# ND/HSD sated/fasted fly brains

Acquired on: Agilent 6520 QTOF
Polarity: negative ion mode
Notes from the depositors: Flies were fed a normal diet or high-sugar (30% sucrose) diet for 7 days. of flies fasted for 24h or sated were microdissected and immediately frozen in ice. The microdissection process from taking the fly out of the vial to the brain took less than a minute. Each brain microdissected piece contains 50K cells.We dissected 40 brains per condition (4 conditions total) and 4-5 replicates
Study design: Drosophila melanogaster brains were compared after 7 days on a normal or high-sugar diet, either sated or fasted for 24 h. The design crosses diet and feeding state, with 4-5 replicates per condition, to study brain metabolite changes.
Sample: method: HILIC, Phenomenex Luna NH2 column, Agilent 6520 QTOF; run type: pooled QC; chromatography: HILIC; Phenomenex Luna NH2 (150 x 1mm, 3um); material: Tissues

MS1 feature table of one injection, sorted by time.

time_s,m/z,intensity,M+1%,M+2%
1661,177.039,9.0e2,-,-
1661,726.543,7.5e2,-,-
1661,138.938,7.3e2,-,-
1661,143.106,6.8e2,-,-
1662,194.906,2.2e3,-,-
1662,457.248,1.9e3,45,-
1662,465.301,1.6e3,34,-
1662,414.872,1.5e3,-,-
1662,366.888,1.5e3,-,-
1662,354.855,1.4e3,-,-
1662,196.905,1.3e3,-,-
1662,285.099,1.2e3,-,-
1662,193.056,1.0e3,-,-
1662,272.881,9.4e2,-,-
1662,174.058,9.3e2,-,-
1662,150.937,8.3e2,-,-
1662,212.917,8.2e2,-,-
1662,143.074,7.7e2,-,-
1662,552.812,7.4e2,-,-
1662,457.829,6.8e2,-,-
1663,129.057,2.1e3,-,-
1663,372.864,1.2e3,-,-
1663,915.500,1.1e3,52,31
1663,247.046,1.0e3,-,-
1663,742.539,8.8e2,-,-
1663,482.248,7.8e2,-,-
1663,330.847,7.3e2,-,-
1663,312.986,7.3e2,-,-
1663,199.170,7.1e2,-,-
1664,941.516,1.8e3,50,-
1664,132.937,1.8e3,-,-
1664,473.842,9.3e2,-,-
1664,270.935,8.7e2,-,-
1664,265.152,6.7e2,-,-
1665,586.332,1.0e3,-,-
1665,728.559,8.5e2,-,-
1665,138.935,7.7e2,-,-
1665,413.825,6.8e2,-,-
1666,157.121,1.6e3,-,-
1668,691.971,8.9e2,-,-
1669,270.938,7.3e2,-,-
1670,420.015,1.9e3,-,-
1674,287.912,1.3e3,-,-
1674,943.525,7.6e2,-,-
1675,405.145,1.2e3,-,-
1675,471.262,1.1e3,-,-
1675,442.869,8.8e2,-,-
1675,289.911,7.1e2,-,-
1676,177.042,7.9e2,-,-
1678,209.067,7.5e2,-,-
1678,471.768,7.1e2,-,-
1679,168.964,7.4e2,-,-
1680,176.047,1.6e3,-,-
1680,195.036,8.5e2,-,-
1680,442.863,7.2e2,-,-
1680,365.894,6.7e2,-,-
1680,684.458,6.7e2,-,-
1681,268.900,6.6e2,-,-
1682,192.906,1.1e3,-,-
1682,171.137,9.7e2,-,-
1682,209.934,9.5e2,-,-
1683,235.182,1.5e3,-,-
1683,697.471,9.8e2,63,-
1683,166.024,9.4e2,-,-
1683,272.882,9.3e2,-,-
1683,330.991,7.5e2,-,-
1684,194.910,1.9e3,-,-
1684,414.869,1.5e3,-,-
1684,550.771,7.6e2,-,-
1685,710.474,1.6e3,62,-
1685,372.870,1.0e3,-,-
1687,723.480,1.8e3,-,-
1688,710.972,1.1e3,55,-
1688,467.233,8.0e2,-,-
1688,195.040,6.9e2,-,-
1689,199.171,6.9e2,-,-
1690,176.045,1.8e3,-,-
1691,468.239,2.2e3,56,-
1691,194.907,1.9e3,-,-
1691,723.982,1.5e3,56,-
1692,173.076,8.3e2,-,-
1692,143.108,7.5e2,-,-
1692,365.886,6.7e2,-,-
1693,247.043,1.1e3,-,-
1693,289.909,7.1e2,-,-
1694,724.487,1.4e3,63,-
1694,937.484,1.2e3,62,-
1694,492.796,8.4e2,-,-
1696,270.934,7.4e2,-,-
1696,257.925,7.0e2,-,-
1696,405.139,6.8e2,-,-
1697,287.913,1.1e3,-,-
1697,435.088,8.1e2,-,-
1699,209.064,6.6e2,-,-
1700,209.934,1.0e3,-,-
1700,550.770,8.9e2,-,-
1701,939.499,1.2e3,55,-
1702,456.238,8.3e2,-,-
1703,255.235,2.3e3,-,-
1703,330.986,6.9e2,-,-
1704,469.249,2.0e3,60,-
1704,195.037,9.0e2,-,-
1705,137.935,6.9e2,-,-
1705,114.927,6.9e2,-,-
1706,293.893,2.0e3,-,-
1706,173.078,7.5e2,-,-
1707,312.902,1.4e3,-,-
1707,177.043,9.2e2,-,-
1707,209.066,7.2e2,-,-
1708,214.914,1.8e3,-,-
1708,257.924,7.3e2,-,-
1708,169.087,6.7e2,-,-
1708,479.300,6.6e2,-,-
1709,192.904,1.3e3,-,-
1709,270.937,6.6e2,-,-
1710,536.807,7.3e2,-,-
1710,138.935,6.7e2,-,-
1714,285.048,1.2e3,-,-
1715,233.044,6.8e2,-,-
1717,270.933,7.2e2,-,-
1719,173.076,8.9e2,-,-
1719,209.066,7.7e2,-,-
1720,194.906,2.1e3,23,-
1720,293.891,2.0e3,-,-
1720,272.882,9.8e2,-,-
1720,253.020,9.3e2,-,-
1721,270.882,1.7e3,-,-
1721,397.864,1.7e3,-,-
1721,285.100,1.7e3,-,-
1721,235.181,1.2e3,-,-
1721,173.079,8.5e2,-,-
1721,724.481,7.6e2,-,-
1721,129.088,7.4e2,-,-
1722,129.056,2.0e3,-,-
1722,294.890,1.7e3,-,-
1722,287.912,1.3e3,-,-
1722,174.060,6.9e2,-,-
1723,176.046,2.3e3,-,-
1723,171.103,2.1e3,-,-
1723,338.897,1.7e3,-,-
1723,171.137,1.1e3,-,-
1723,571.314,8.4e2,-,-
1723,116.963,8.2e2,-,-
1723,594.776,7.8e2,-,-
1726,312.986,7.1e2,-,-
1727,137.937,7.6e2,-,-
1727,257.928,6.6e2,-,-
1728,233.043,7.8e2,-,-
1730,177.040,1.1e3,-,-
1730,261.057,7.3e2,-,-
1731,214.916,1.5e3,-,-
1731,285.049,1.4e3,-,-
1731,476.840,1.4e3,-,-
1732,208.071,1.6e3,-,-
1732,196.904,9.7e2,-,-
1732,195.032,8.8e2,-,-
1734,195.037,8.6e2,-,-
1734,330.987,7.2e2,-,-
1735,177.043,9.2e2,-,-
1736,227.201,7.6e2,-,-
1737,536.807,7.7e2,-,-
1737,312.986,7.6e2,-,-
1737,807.421,6.6e2,-,-
1738,247.044,1.4e3,-,-
1738,366.887,1.2e3,-,-
1738,275.108,6.6e2,-,-
1739,534.808,2.0e3,-,-
1739,157.120,1.9e3,-,-
1739,208.071,1.6e3,-,-
1739,571.314,7.1e2,46,-
1739,290.906,7.0e2,-,-
1740,209.069,8.7e2,-,-
1740,143.074,6.8e2,-,-
1741,586.333,8.4e2,-,-
1742,249.024,1.1e3,-,-
1742,270.936,8.9e2,-,-
1744,552.815,7.4e2,-,-
1745,169.087,7.1e2,-,-
1747,353.856,7.7e2,-,-
1747,330.984,6.9e2,-,-
1747,711.472,6.8e2,-,-
1747,196.908,6.7e2,-,-
1750,372.868,8.9e2,-,-
1751,270.882,1.7e3,-,-
1751,285.050,1.3e3,-,-
1751,398.863,1.2e3,-,-
1752,171.132,8.0e2,-,-
1753,293.175,8.0e2,-,-
1753,536.802,6.6e2,-,-
1754,395.868,1.3e3,-,-
1754,289.909,6.8e2,-,-
1757,247.044,1.2e3,-,-
1758,270.935,8.5e2,-,-
1759,177.040,1.1e3,-,-
1759,535.811,8.2e2,-,-
1760,112.987,7.2e2,-,-
1761,552.819,7.9e2,-,-
1761,115.076,7.2e2,-,-
1762,120.037,6.9e2,-,-
1763,285.047,1.4e3,-,-
1763,177.042,1.1e3,-,-
1764,414.873,1.4e3,-,-
1764,199.170,7.9e2,-,-
1765,247.043,1.4e3,-,-
1765,325.020,6.7e2,-,-
1766,287.911,1.0e3,-,-
1766,1016.987,8.9e2,-,-
1767,143.107,1.1e3,-,-
1768,535.808,7.9e2,-,-
1769,157.121,1.9e3,-,-
1769,194.906,1.7e3,-,-
1769,253.021,1.3e3,-,-
1769,196.904,9.3e2,-,-
1770,312.904,9.3e2,-,-
1770,173.077,7.6e2,-,-
1771,193.055,1.2e3,-,-
1771,552.812,6.8e2,-,-
1773,171.103,1.6e3,-,-
1773,710.472,1.1e3,-,-
1773,247.047,1.0e3,-,-
1774,272.881,8.0e2,-,-
1774,371.871,7.1e2,-,-
1777,195.035,8.1e2,-,-
1777,256.234,6.8e2,-,-
1779,311.900,9.9e2,-,-
1780,171.135,1.3e3,-,-
1781,156.946,1.4e3,-,-
1781,330.984,7.8e2,-,-
1782,157.120,1.7e3,-,-
1783,194.905,1.5e3,-,-
1783,289.910,8.3e2,-,-
1783,209.066,8.0e2,-,-
1784,209.932,9.9e2,-,-
1787,253.019,8.5e2,-,-
1788,1042.041,6.6e2,-,-
1789,490.801,1.1e3,-,-
1789,199.169,8.2e2,-,-
1790,710.977,1.1e3,63,-
1790,312.903,1.1e3,-,-
1790,186.971,9.5e2,-,-
1791,141.017,6.8e2,-,-
1792,249.027,9.6e2,-,-
1792,458.828,6.9e2,-,-
1793,272.884,7.0e2,-,-
1794,371.867,6.6e2,-,-
1796,171.136,1.2e3,-,-
1797,156.945,1.6e3,-,-
1797,476.840,1.2e3,24,-
1797,212.918,7.6e2,-,-
1797,535.808,7.2e2,-,-
1800,395.868,9.9e2,-,-
1800,724.485,9.1e2,-,-
1801,233.042,8.7e2,-,-
1801,354.853,7.4e2,-,-
1802,325.021,7.1e2,-,-
1802,287.909,7.0e2,-,-
1804,294.886,1.0e3,-,-
1804,311.901,7.4e2,-,-
1804,112.986,6.9e2,-,-
1805,293.890,1.5e3,-,-
1806,249.024,9.5e2,-,-
1806,536.809,7.6e2,-,-
1807,227.203,7.2e2,-,-
1808,171.103,1.4e3,-,-
1808,256.238,7.5e2,-,-
1810,372.866,6.8e2,-,-
1812,199.168,8.3e2,-,-
1813,115.077,7.8e2,-,-
1815,171.138,1.1e3,-,-
1816,366.887,1.0e3,-,-
1816,312.900,9.4e2,-,-
1816,419.010,8.5e2,-,-
1816,194.934,8.4e2,-,-
1816,169.088,6.6e2,-,-
1817,156.947,1.4e3,-,-
1817,430.837,1.1e3,-,-
1817,186.974,1.1e3,-,-
1817,227.199,8.5e2,-,-
1817,196.902,7.9e2,-,-
1818,1042.042,7.8e2,-,-
1820,552.813,7.0e2,-,-
1821,710.974,1.1e3,-,-
1821,473.845,8.9e2,-,-
1823,354.852,7.1e2,-,-
1823,706.993,6.8e2,-,-
1825,287.911,1.0e3,-,-
1826,249.024,1.2e3,-,-
1826,311.904,9.6e2,-,-
1827,176.045,2.2e3,-,-
1827,247.044,1.5e3,-,-
1827,120.037,7.8e2,-,-
1828,208.071,1.8e3,-,-
1829,194.907,1.6e3,-,-
1829,293.893,1.2e3,-,-
1829,177.038,1.0e3,-,-
1830,233.923,1.9e3,-,-
1830,293.179,7.1e2,-,-
1831,209.932,6.6e2,-,-
1834,194.937,9.0e2,-,-
1834,289.909,6.9e2,-,-
1836,196.903,7.9e2,-,-
1840,177.041,1.2e3,-,-
1841,214.915,7.0e2,-,-
1843,165.019,1.4e3,-,-
1843,195.035,7.8e2,-,-
1843,199.170,7.7e2,-,-
1844,338.897,8.4e2,-,-
1848,196.907,7.2e2,-,-
1851,724.483,9.1e2,-,-
1852,233.046,9.1e2,-,-
1854,194.936,1.2e3,-,-
1854,807.991,9.1e2,-,-
1854,1042.042,6.9e2,-,-
1854,371.870,6.7e2,-,-
1856,233.924,2.1e3,-,-
1856,156.946,1.4e3,-,-
1858,475.841,1.2e3,-,-
1858,253.021,1.2e3,-,-
1861,312.902,9.9e2,-,-
1862,233.049,7.2e2,-,-
1863,212.914,7.8e2,-,-
1864,983.996,1.3e3,-,-
1864,605.998,6.7e2,-,-
1865,186.974,1.1e3,-,-
1865,199.169,7.1e2,-,-
1867,165.023,6.6e2,-,-
1868,235.182,9.6e2,-,-
1868,227.203,7.3e2,-,-
1868,275.108,7.0e2,-,-
1869,337.899,1.2e3,-,-
1870,435.083,1.2e3,-,-
1870,958.972,7.4e2,-,-
1870,969.003,7.3e2,-,-
1871,214.913,1.0e3,-,-
1871,150.937,7.9e2,-,-
1871,137.936,7.0e2,-,-
1872,294.888,1.0e3,-,-
1872,339.030,7.2e2,-,-
1873,270.882,1.3e3,-,-
1874,120.037,7.9e2,-,-
1874,710.479,7.8e2,-,-
1875,366.887,8.4e2,-,-
1876,194.935,9.4e2,-,-
1877,364.889,1.5e3,-,-
1877,249.021,1.4e3,-,-
1877,294.891,9.0e2,-,-
1878,253.023,1.1e3,-,-
1880,209.067,1.1e3,-,-
1880,120.039,8.5e2,-,-
1882,112.986,6.9e2,-,-
1884,156.949,9.8e2,-,-
1884,165.020,8.6e2,-,-
1885,706.990,6.9e2,-,-
1887,194.905,1.2e3,-,-
1888,115.077,8.8e2,-,-
1888,199.170,7.6e2,-,-
1891,235.181,8.8e2,-,-
1891,129.088,6.7e2,-,-
1893,312.902,8.7e2,-,-
1895,605.995,6.7e2,-,-
1896,196.906,6.7e2,-,-
1897,209.935,6.8e2,-,-
1898,227.199,7.1e2,-,-
1900,354.854,7.7e2,-,-
1902,270.883,1.4e3,-,-
1902,293.891,1.1e3,-,-
1902,414.872,9.4e2,-,-
1904,337.899,1.4e3,-,-
1904,195.037,6.9e2,-,-
1904,724.488,6.9e2,-,-
1906,275.105,7.5e2,-,-
1906,233.048,7.0e2,-,-
1906,706.992,6.7e2,-,-
1907,312.903,8.5e2,-,-
1907,473.843,7.5e2,-,-
1908,192.903,1.1e3,-,-
1911,112.984,8.7e2,-,-
1911,225.077,7.2e2,-,-
1913,256.235,8.1e2,-,-
1914,253.020,1.2e3,-,-
1915,194.936,1.2e3,-,-
1915,165.020,6.6e2,-,-
1916,456.831,9.0e2,-,-
1916,958.977,8.8e2,-,-
1916,338.896,8.4e2,-,-
1916,233.046,8.1e2,-,-
1917,727.992,7.4e2,-,-
1917,1042.039,7.4e2,-,-
1918,325.018,7.3e2,-,-
1919,710.973,8.4e2,81,-
1919,419.010,7.9e2,-,-
1919,227.201,7.5e2,-,-
1920,150.935,7.5e2,-,-
1920,490.799,7.4e2,-,-
1921,285.097,2.1e3,-,-
1921,196.906,8.7e2,-,-
1922,271.087,6.8e2,-,-
1923,312.905,8.3e2,-,-
1924,412.826,1.1e3,-,-
1925,177.041,1.1e3,-,-
